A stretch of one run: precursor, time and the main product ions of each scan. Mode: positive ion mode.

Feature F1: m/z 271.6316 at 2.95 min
100.989; 3.5
110.044; 3.9
128.952; 3.4
139.052; 11.1
145.015; 21.8
161.064; 19.8
163.028; 13.0
174.071; 8.9
181.032; 5.0
183.076; 18.1
189.044; 30.5
196.086; 12.8
197.138; 3.6
198.102; 4.4
205.044; 4.6
205.091; 12.1
207.055; 29.4
207.088; 3.5
215.069; 6.0
218.097; 15.5
225.061; 5.7
227.103; 29.7
229.854; 5.7
233.069; 42.1
234.074; 4.0
236.234; 4.0
249.116; 100.0
251.079; 39.5
252.088; 3.6
259.093; 5.2

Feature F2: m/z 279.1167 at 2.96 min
85.099; 10.1
114.987; 8.8
118.963; 10.4
138.031; 13.7
147.037; 33.8
149.113; 9.1
154.038; 11.3
160.041; 11.6
165.165; 10.7
174.090; 7.3
175.000; 8.5
176.994; 6.7
177.088; 7.6
178.997; 6.7
182.060; 17.1
196.086; 16.8
198.047; 11.0
201.869; 7.9
204.085; 11.0
205.019; 7.0
210.044; 7.3
221.131; 8.5
222.017; 7.0
227.078; 10.4
230.067; 10.7
233.774; 8.5
235.092; 12.8
242.099; 10.4
248.008; 7.9
249.043; 14.0
249.129; 7.9
250.046; 6.7
263.062; 13.7
279.115; 100.0

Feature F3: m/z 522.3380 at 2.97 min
89.059; 29.4
133.085; 34.9
177.111; 20.7
221.137; 5.8
265.163; 3.7
309.190; 3.3
415.252; 2.0
459.281; 2.8
503.306; 99.4
504.309; 23.4
505.309; 4.2
520.332; 100.0
522.338; 4.8

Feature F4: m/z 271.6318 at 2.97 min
89.058; 8.9
100.990; 4.2
111.038; 3.9
125.048; 3.7
126.091; 7.4
137.034; 3.3
145.017; 13.3
156.012; 14.2
158.011; 4.6
160.056; 5.3
161.064; 28.7
163.028; 8.3
168.998; 3.2
174.072; 13.3
178.990; 3.4
181.012; 3.2
181.034; 4.1
183.077; 14.5
189.040; 15.4
190.072; 3.8
196.087; 8.9
204.782; 4.1
205.090; 24.8
207.053; 27.3
225.062; 3.0
227.100; 26.3
228.110; 3.5
233.068; 20.9
237.068; 3.9
240.111; 3.7
249.118; 100.0
251.079; 25.0
251.116; 3.7
252.082; 11.0
253.046; 3.4
259.089; 8.1

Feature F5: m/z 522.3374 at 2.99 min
89.059; 36.6
90.063; 2.2
133.085; 39.6
134.088; 3.3
177.111; 24.8
221.137; 5.4
265.163; 4.2
309.186; 2.5
415.255; 2.3
459.286; 3.9
503.305; 100.0
504.312; 18.3
505.314; 6.6
520.333; 94.9
522.337; 5.7

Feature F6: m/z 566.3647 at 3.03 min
87.044; 2.4
89.059; 21.6
133.085; 25.4
134.089; 2.2
177.112; 13.0
221.138; 3.4
265.163; 3.0
309.190; 2.8
547.332; 61.8
548.336; 15.8
549.339; 3.1
564.359; 100.0
566.364; 5.9

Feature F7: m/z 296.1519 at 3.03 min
130.068; 2.7
140.105; 3.5
150.053; 3.1
153.063; 4.9
160.043; 2.4
163.027; 3.5
171.009; 2.1
181.037; 2.2
183.037; 2.7
193.036; 6.4
193.063; 1.9
222.945; 2.3
225.080; 4.1
233.069; 2.1
242.105; 2.8
254.142; 2.8
255.071; 2.2
260.981; 2.7
273.134; 5.8
281.092; 5.0
293.140; 3.5
294.110; 3.3
294.146; 27.2
296.150; 100.0

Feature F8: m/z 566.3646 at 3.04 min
87.044; 2.2
89.059; 21.6
133.085; 24.2
177.111; 11.9
221.137; 4.5
265.163; 2.1
309.190; 2.2
547.333; 63.2
548.335; 15.1
549.338; 3.3
564.359; 100.0
566.364; 6.0

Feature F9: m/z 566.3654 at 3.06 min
89.059; 22.4
133.085; 24.9
177.111; 11.9
221.136; 3.3
547.332; 60.4
548.336; 15.6
549.336; 3.2
564.358; 100.0
566.364; 6.0

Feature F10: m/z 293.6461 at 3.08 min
89.061; 48.9
106.970; 17.0
138.091; 17.0
144.075; 22.7
151.070; 24.1
161.065; 47.5
163.025; 28.4
163.063; 28.4
166.083; 19.9
166.104; 22.0
188.104; 22.7
189.042; 44.7
197.061; 16.3
203.041; 15.6
205.092; 74.5
207.055; 51.0
208.059; 14.9
211.041; 19.2
211.950; 17.0
213.017; 24.8
215.048; 14.2
215.091; 17.0
218.097; 53.2
227.107; 29.8
233.066; 61.7
240.109; 16.3
240.168; 15.6
247.893; 18.4
249.117; 14.2
251.082; 26.2
263.149; 25.5
271.129; 100.0
275.178; 17.7
276.153; 14.9
277.097; 37.6
291.909; 19.2

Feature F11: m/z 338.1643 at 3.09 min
83.084; 6.3
89.057; 8.7
124.076; 6.6
129.098; 6.6
133.082; 9.9
138.093; 9.0
168.050; 9.6
178.085; 9.6
191.039; 16.3
191.995; 5.4
203.030; 8.7
206.094; 6.6
214.111; 6.9
221.085; 7.5
223.084; 7.2
235.136; 6.3
241.066; 13.9
251.166; 4.8
252.109; 6.0
280.987; 6.9
285.119; 8.1
291.136; 6.0
291.172; 6.6
292.924; 6.3
297.035; 6.6
311.134; 6.6
315.878; 5.7
319.180; 10.5
322.096; 5.7
326.971; 6.6
336.122; 7.2
336.155; 9.0
338.161; 100.0

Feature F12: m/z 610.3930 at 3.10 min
87.044; 3.1
89.059; 28.8
133.085; 30.8
177.111; 11.2
221.138; 3.4
265.162; 2.1
591.359; 43.2
592.362; 13.9
593.365; 2.8
608.385; 100.0
610.387; 6.7

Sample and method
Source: Homo sapiens
Acquired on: maXis
Study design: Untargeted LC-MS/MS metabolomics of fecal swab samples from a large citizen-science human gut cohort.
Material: feces
Clinical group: unhealthy (not otherwise specified)
Extract: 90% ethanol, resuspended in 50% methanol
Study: AmericanGut3K dataset
